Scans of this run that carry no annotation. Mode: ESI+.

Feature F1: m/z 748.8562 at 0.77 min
mass/charge = 90.9771 158.9640 204.9570 226.9513 272.9441 340.9314 362.9259 408.9194
INTENSITY = 81 64 17 100 62 12 9 23

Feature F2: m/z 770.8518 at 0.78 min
mass/charge = 90.9771 158.9641 226.9513 294.9380 362.9259 430.9135
INTENSITY = 35 48 100 4 20 14

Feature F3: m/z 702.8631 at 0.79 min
mass/charge = 90.9771 158.9640 226.9513 294.9381 362.9262 430.9127
INTENSITY = 41 51 100 6 21 7

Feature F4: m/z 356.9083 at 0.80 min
mass/charge = 90.9771 106.9510 220.9341 288.9216
INTENSITY = 100 9 82 39

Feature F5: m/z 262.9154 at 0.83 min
mass/charge = 80.9484 82.9454 199.0198 221.9299 231.0349 239.8969
INTENSITY = 100 6 13 12 7 24

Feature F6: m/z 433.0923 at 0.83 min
mass/charge = 80.9484 82.9455 104.9925 147.0028 158.0981 207.0238 267.0449 313.0377 365.0589 365.1052
INTENSITY = 45 17 7 8 7 6 36 7 5 100

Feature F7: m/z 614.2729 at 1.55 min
mass/charge = 82.9276 170.0128 251.9907 255.0418 299.0702 305.6729 397.1266 414.1555 496.1607 614.2722
INTENSITY = 4 4 4 4 6 15 5 8 8 100

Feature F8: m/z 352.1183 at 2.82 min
mass/charge = 84.9602 90.9768 220.1198 283.0959 301.1068 311.0909 319.1161 329.1016 347.1127 352.1157
INTENSITY = 44 5 9 19 58 21 11 100 25 4

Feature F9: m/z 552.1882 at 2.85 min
mass/charge = 282.0284 298.0613 299.0688 326.0551 341.0677 344.0661 450.1198 463.1253 506.1820 524.1931
INTENSITY = 21 11 18 34 11 65 14 20 45 100

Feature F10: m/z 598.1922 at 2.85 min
mass/charge = 225.9662 269.9930 288.0033 298.0609 326.0565 344.0659 372.0612 506.1794 524.1921 570.1946
INTENSITY = 19 100 12 12 28 46 72 14 26 15

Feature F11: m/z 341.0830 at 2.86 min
mass/charge = 211.9877 213.9834 227.9821 241.0063 256.0306 259.0171 274.0410 312.0405 318.0671 341.0822
INTENSITY = 7 9 5 6 36 15 65 6 100 17

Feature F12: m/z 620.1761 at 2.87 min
mass/charge = 192.0501 203.9589 205.0583 208.9749 267.9752 348.0380 366.0480 394.0427 574.1696 592.1812
INTENSITY = 26 31 30 14 29 15 13 100 33 27

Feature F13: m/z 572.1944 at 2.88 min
mass/charge = 170.0686 269.9927 275.0123 319.0749 344.0666 364.0718 481.1375 506.1826 524.1949 544.1989
INTENSITY = 36 58 27 40 29 45 26 21 46 100

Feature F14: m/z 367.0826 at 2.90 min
mass/charge = 211.9863 227.9825 267.0059 282.0295 283.0015 286.0242 298.0600 312.0401 326.0555 344.0663
INTENSITY = 8 14 7 40 13 9 8 17 66 100

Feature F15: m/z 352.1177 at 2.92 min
mass/charge = 84.9602 265.0867 283.0964 301.1069 311.0914 319.1175 329.1019 347.1127
INTENSITY = 25 5 28 72 33 15 100 21

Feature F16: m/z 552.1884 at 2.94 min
mass/charge = 282.0291 283.0000 298.0623 299.0689 312.0396 326.0555 344.0664 463.1252 506.1822 524.1927
INTENSITY = 20 10 9 21 10 28 57 16 57 100

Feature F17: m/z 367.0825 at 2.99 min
mass/charge = 227.9817 282.0297 283.0013 286.0241 298.0620 300.0395 312.0398 326.0557 343.8805 344.0663
INTENSITY = 12 39 11 10 8 9 20 76 8 100

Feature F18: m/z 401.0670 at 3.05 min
mass/charge = 240.9901 286.0394 288.0187 304.0502 314.0346 316.0136 318.0296 332.0453 360.0400 378.0508
INTENSITY = 13 28 13 14 100 26 32 32 77 93

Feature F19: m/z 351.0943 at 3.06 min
mass/charge = 90.9771 214.0327 283.1051 305.0869
INTENSITY = 64 5 100 47

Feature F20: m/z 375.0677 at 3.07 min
mass/charge = 240.9911 286.0392 289.0267 290.0146 304.0513 306.0461 314.0342 318.0290 334.0412 352.0515
INTENSITY = 17 18 18 38 24 100 64 49 19 70

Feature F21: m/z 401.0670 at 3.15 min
mass/charge = 286.0396 288.0195 289.0265 304.0499 314.0345 316.0139 318.0293 332.0456 360.0399 378.0508
INTENSITY = 30 9 10 15 95 31 30 29 82 100

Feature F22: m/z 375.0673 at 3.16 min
mass/charge = 286.0393 289.0266 290.0121 304.0499 306.0459 314.0339 318.0295 334.0396 352.0512 375.0667
INTENSITY = 20 21 35 32 100 73 48 29 83 20

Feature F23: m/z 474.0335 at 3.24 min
mass/charge = 203.9588 225.9767 254.1026 267.9745 282.0981 283.1050 354.0262 400.0329 428.0272 446.0369
INTENSITY = 11 8 15 9 8 100 14 55 12 12

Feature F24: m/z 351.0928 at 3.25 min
mass/charge = 90.9771 283.1052 305.0871
INTENSITY = 100 87 36

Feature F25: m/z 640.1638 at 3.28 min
mass/charge = 86.0606 189.1145 286.0393 314.0351 317.0341 333.0524 334.0423 335.0485 346.0252 612.1675
INTENSITY = 14 33 12 39 14 50 23 100 11 16

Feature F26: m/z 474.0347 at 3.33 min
mass/charge = 203.9593 225.9777 254.1027 267.9758 282.0983 283.1056 354.0261 400.0333 428.0282 446.0411
INTENSITY = 15 9 15 11 9 100 16 49 17 13

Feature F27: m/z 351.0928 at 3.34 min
mass/charge = 90.9771 283.1050 305.0872
INTENSITY = 100 87 32

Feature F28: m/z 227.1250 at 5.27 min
mass/charge = 86.0970 90.9771 117.9803 158.9641 209.1536 227.1243
INTENSITY = 5 97 5 10 56 100

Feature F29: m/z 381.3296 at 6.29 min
mass/charge = 113.0170 129.0478 131.0268 145.0427 181.8262 220.2511 347.2885 363.3198 365.2976 381.3293
INTENSITY = 2 13 2 17 1 1 3 8 3 100

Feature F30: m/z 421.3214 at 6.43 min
mass/charge = 85.1017 86.1050 149.0233 150.0267 151.0283 376.2027
INTENSITY = 56 24 100 80 37 12

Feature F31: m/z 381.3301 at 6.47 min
mass/charge = 113.0162 129.0479 131.0270 145.0428 147.0224 167.8584 347.2872 363.3185 365.2986 381.3293
INTENSITY = 1 12 1 14 1 1 3 6 4 100

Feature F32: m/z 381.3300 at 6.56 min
mass/charge = 113.0168 129.0479 131.0271 145.0428 147.0228 345.2718 347.2870 363.3187 365.2971 381.3294
INTENSITY = 1 11 2 15 1 1 2 6 4 100

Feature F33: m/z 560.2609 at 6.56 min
mass/charge = 85.1021 204.9592 222.9690 248.9476 266.9583 284.9710 289.9750 338.1142 393.0991 519.2410
INTENSITY = 5 6 23 19 100 5 6 7 35 20

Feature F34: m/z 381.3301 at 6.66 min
mass/charge = 82.9775 129.0480 131.0274 138.0259 145.0426 340.3575 347.2886 363.3202 365.2982 381.3295
INTENSITY = 2 12 2 2 16 2 3 4 2 100

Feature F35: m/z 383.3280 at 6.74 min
mass/charge = 154.1226 165.1272 173.1322 191.1428 289.2157 306.2424 383.3281
INTENSITY = 4 23 4 8 36 100 11

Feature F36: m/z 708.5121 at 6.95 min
mass/charge = 327.0776 383.1397 439.2036 495.2654 551.3287 567.4938 607.3912 663.4535
INTENSITY = 11 28 46 100 54 8 51 52

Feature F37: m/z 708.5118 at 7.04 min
mass/charge = 327.0786 383.1408 439.2025 495.2656 551.3285 567.4963 607.3907 663.4536
INTENSITY = 8 23 51 100 48 6 47 38

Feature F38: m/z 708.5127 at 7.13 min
mass/charge = 271.0600 327.0771 383.1402 439.2037 495.2659 519.3422 551.3295 567.4954 607.3907 663.4540
INTENSITY = 6 8 25 53 100 6 54 9 37 38

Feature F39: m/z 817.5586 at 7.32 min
mass/charge = 189.0158 329.1720 371.2191 469.3287
INTENSITY = 5 12 55 100

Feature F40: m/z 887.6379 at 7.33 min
mass/charge = 171.0051 189.0156 315.1551 329.1728 441.2980 469.3284 538.3963 539.3946
INTENSITY = 4 8 4 12 69 100 5 8

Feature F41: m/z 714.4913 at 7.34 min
mass/charge = 85.1017 149.0233 205.0861 223.0970 349.2371
INTENSITY = 13 100 14 4 6

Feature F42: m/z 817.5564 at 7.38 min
mass/charge = 329.1713 371.2194 469.2675 469.3290 790.3188
INTENSITY = 12 48 7 100 6

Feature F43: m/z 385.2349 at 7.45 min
mass/charge = 80.9487 97.1019 109.1015 122.1051 304.3082 305.3487 322.3191 328.8715 339.3453 385.2347
INTENSITY = 17 11 5 5 7 5 11 5 31 100

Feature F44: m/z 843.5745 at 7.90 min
mass/charge = 315.1564 427.2816 439.2818
INTENSITY = 19 85 100

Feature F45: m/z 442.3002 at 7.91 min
mass/charge = 80.9484 155.0704 216.9226 291.9002 305.3806 309.6849 442.3004
INTENSITY = 28 7 5 4 8 5 100

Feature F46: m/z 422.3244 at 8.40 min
mass/charge = 85.1017 86.1050 87.1081 149.0233 150.0266 151.0282 152.0309
INTENSITY = 40 23 5 84 100 98 31

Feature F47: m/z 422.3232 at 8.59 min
mass/charge = 85.1017 86.1050 149.0233 150.0266 151.0283 152.0309
INTENSITY = 22 11 77 100 91 33

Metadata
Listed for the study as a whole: Streptomyces, Micromonospora, Actinomadura, Verrucosispora
MS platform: Q Exactive
Material: bacterial culture crude extract
Medium: medium A1
Extract: ethyl acetate
Method: Q Exactive, C18, positive mode
Time: 7 days
Strain: PTE-075
Data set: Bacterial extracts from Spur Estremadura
